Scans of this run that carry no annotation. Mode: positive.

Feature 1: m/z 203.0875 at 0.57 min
#Peak m/z	Intensity
203.089	100
121.991	48
139.972	44
159.105	39
161.137	37
198.997	37
162.969	35
157.088	34
140.072	32
178.965	32
192.050	32
158.097	30
171.058	30
174.185	26
185.947	26
108.044	24
140.985	24
145.080	23

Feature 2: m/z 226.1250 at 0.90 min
#Peak m/z	Intensity
209.100	100
163.096	58
103.040	37
164.099	18
77.054	13
147.086	11
191.092	10
184.966	10
213.146	8
199.862	7
191.081	7
96.039	6
195.057	6
214.954	6
181.085	6
121.057	6
202.109	6
103.074	5

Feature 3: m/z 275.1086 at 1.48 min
#Peak m/z	Intensity
275.111	100
230.130	12
117.074	11
152.076	11
216.055	10
111.039	9
183.025	9
125.092	8
259.119	8
147.073	8
197.076	7
264.054	7
227.060	6
243.055	6
149.003	6
231.083	5
250.942	5
186.054	5

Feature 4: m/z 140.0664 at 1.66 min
#Peak m/z	Intensity
140.064	100
138.051	37
95.086	36
121.032	25

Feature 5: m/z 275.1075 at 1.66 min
#Peak m/z	Intensity
275.110	100
259.120	5
231.094	4
256.149	3
130.125	3
111.044	2
217.108	2
235.051	2
248.963	2
148.979	2
233.064	2
198.069	2
230.075	2
204.956	2

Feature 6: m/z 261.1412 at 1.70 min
#Peak m/z	Intensity
132.101	100
87.101	59
133.113	49
86.094	43
199.113	40
188.043	34
226.059	31
238.003	28
249.993	26
193.039	25
188.943	23
201.099	23
130.051	21
198.109	21
243.024	21
244.117	21
243.112	20
204.957	19

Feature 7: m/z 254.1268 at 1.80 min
#Peak m/z	Intensity
239.148	100
133.085	50
103.038	41
89.058	36
207.122	19
121.084	13
131.070	12
147.065	8
235.117	7
151.093	7
177.113	5
87.042	3
195.124	3
191.087	2
163.097	2

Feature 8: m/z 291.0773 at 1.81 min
#Peak m/z	Intensity
289.088	100
177.040	20
221.068	14
168.969	12
115.008	11
125.076	11
282.918	11
213.206	10
107.066	10
117.932	10
239.031	10
279.991	10
207.055	9
272.115	8
265.091	8
126.994	8
215.103	7
223.030	7

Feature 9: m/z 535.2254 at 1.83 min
#Peak m/z	Intensity
297.088	100
261.132	34
298.096	13
299.101	13
501.033	11
229.160	9
441.727	9
231.056	8
385.859	8
507.781	8
412.989	7
231.171	7
353.036	7
133.027	7
275.921	7
495.072	6
321.061	6
496.777	6

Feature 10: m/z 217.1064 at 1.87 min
#Peak m/z	Intensity
217.104	100
172.133	16
200.122	13
119.080	9
207.064	9
167.019	9
154.117	9
157.090	9
112.077	7
130.057	7
172.049	5

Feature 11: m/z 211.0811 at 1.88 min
#Peak m/z	Intensity
211.084	100
154.062	22
84.960	14
96.046	13
123.078	12
209.108	10
193.084	9
195.119	9
83.060	6
115.053	6

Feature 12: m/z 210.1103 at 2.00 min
#Peak m/z	Intensity
210.114	100
193.095	20
125.110	10
136.099	9
189.001	9
175.122	9
119.047	8
96.045	8
174.878	8
84.960	7
162.054	7
112.075	6
179.080	6
147.094	6

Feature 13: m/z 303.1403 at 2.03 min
#Peak m/z	Intensity
303.141	100
152.960	15
275.029	15
112.075	13
144.081	12
180.181	12
297.033	12
116.068	12
167.067	11
283.176	11
301.170	11
95.084	11
155.067	10
228.104	10
239.238	10
293.099	10
82.075	10
187.100	10

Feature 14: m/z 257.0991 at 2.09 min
#Peak m/z	Intensity
257.099	100
239.144	23
153.005	12
253.051	12
241.080	9
239.018	9
154.019	9
232.905	9
138.110	8
84.958	7
171.010	7
158.930	7
177.110	6
247.083	6
180.067	5

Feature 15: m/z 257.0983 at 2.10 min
#Peak m/z	Intensity
257.098	100
196.087	9
189.117	9
207.051	8
240.148	8
247.919	8
166.984	6
217.038	6
165.090	6
188.048	6
238.114	6
209.965	6
140.065	5
238.137	5
80.045	5
162.974	5
231.093	5
229.045	5

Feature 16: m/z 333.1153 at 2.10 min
#Peak m/z	Intensity
333.112	100
119.087	14
257.267	13
209.090	12
205.029	12
311.099	12
134.996	11
137.040	11
163.043	10
217.004	10
316.107	10
255.082	9
155.082	8
229.121	8
201.083	8
330.900	8
227.199	8
313.126	7

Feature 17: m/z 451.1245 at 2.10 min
#Peak m/z	Intensity
451.124	100
331.185	12
239.085	9
131.093	8
259.066	8
142.940	7
249.117	7
372.123	7
361.023	7
225.079	7
143.943	6
218.094	6
401.034	6
110.986	6
435.190	5
255.075	5
257.093	5
117.007	5

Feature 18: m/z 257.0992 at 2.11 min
#Peak m/z	Intensity
257.099	100
248.091	5
236.014	4
137.026	4
140.063	3
234.144	3
226.126	3
209.002	3
238.086	3
133.081	3
125.070	3
159.077	3
229.131	3
222.107	3
136.833	3
239.098	3
240.155	2
197.101	2

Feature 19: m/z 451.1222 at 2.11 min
#Peak m/z	Intensity
451.123	100
142.937	8
449.205	6
181.813	6
420.020	5
223.073	5
256.064	5
209.068	5
435.178	5
180.014	5
137.081	4
331.169	4
253.121	4
308.108	4
326.158	4
348.174	4
183.099	4
213.132	4

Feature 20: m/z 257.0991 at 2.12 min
#Peak m/z	Intensity
257.099	100
239.143	7
136.079	5
149.126	5
122.054	5
205.004	4
196.091	4
239.173	4
128.058	4
89.057	4
217.052	4
231.065	3
167.076	3
168.988	3
140.067	3
177.927	3
222.115	3
126.092	3

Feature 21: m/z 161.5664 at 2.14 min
#Peak m/z	Intensity
148.057	100
139.050	86
126.044	44
145.018	34
104.033	24
100.991	21
135.047	21
144.168	14
117.028	13
147.049	11
118.999	10
139.181	9
139.982	7

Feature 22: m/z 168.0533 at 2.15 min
#Peak m/z	Intensity
168.056	100
126.046	23
139.050	19
155.052	18
84.961	16
145.015	13
134.927	11
148.045	8
102.974	8
135.046	8
141.033	8
125.983	7
134.973	7
133.016	6
122.055	5
133.893	4

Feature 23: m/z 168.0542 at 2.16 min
#Peak m/z	Intensity
168.053	100
139.053	12
148.056	12
84.958	12
135.048	6
146.042	5
126.042	5
125.984	4
104.035	3
91.023	3
147.038	3
122.041	3
155.045	2
102.968	2
118.035	2
163.026	2
142.037	2
154.801	2

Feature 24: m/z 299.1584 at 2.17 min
#Peak m/z	Intensity
283.175	100
89.059	29
133.085	23
177.111	15
103.037	7
284.178	5
239.147	3
87.043	2
195.121	2

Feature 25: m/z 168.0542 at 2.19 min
#Peak m/z	Intensity
168.053	100
139.051	22
148.056	14
162.009	11
145.019	9
84.958	8
113.037	7
151.070	5
155.049	5
133.020	4
94.027	4
104.028	4
117.038	3
125.983	3
100.989	3
164.166	3
135.039	3
164.021	3

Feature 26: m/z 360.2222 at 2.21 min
#Peak m/z	Intensity
307.174	100
87.043	72
219.119	54
325.190	30
201.110	25
308.177	20
131.070	17
133.083	13
358.184	12
175.097	11
177.114	10
89.055	10
117.064	9
215.072	9
237.139	8
173.103	7
318.057	7
322.852	7

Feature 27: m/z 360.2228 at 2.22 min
#Peak m/z	Intensity
307.174	100
87.044	58
131.072	25
175.095	20
89.057	13
263.148	12
308.177	12
219.100	11
177.109	11
325.183	10
219.120	10
360.220	8
358.206	8
113.059	7
291.968	7
358.168	7
267.071	6
342.163	6

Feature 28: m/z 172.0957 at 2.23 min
#Peak m/z	Intensity
126.090	100
172.093	50
150.026	12
95.047	6
130.004	5
125.097	5
105.067	5
147.079	4

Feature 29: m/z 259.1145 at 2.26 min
#Peak m/z	Intensity
259.113	100
232.094	17
214.019	11
149.039	9
115.074	8
231.043	7
195.111	7
133.063	6
193.025	6
214.074	5

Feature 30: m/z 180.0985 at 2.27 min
#Peak m/z	Intensity
180.097	100
83.046	9
79.054	8
120.091	8
84.959	7
136.073	6
91.054	6
120.054	6
152.070	6
152.964	5
150.051	5

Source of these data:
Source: Homo sapiens
Acquired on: maXis
Study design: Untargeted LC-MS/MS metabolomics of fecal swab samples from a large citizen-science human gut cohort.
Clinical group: unhealthy (not otherwise specified)
Material: feces
Extract: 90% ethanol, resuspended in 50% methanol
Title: AmericanGut3K dataset
MassIVE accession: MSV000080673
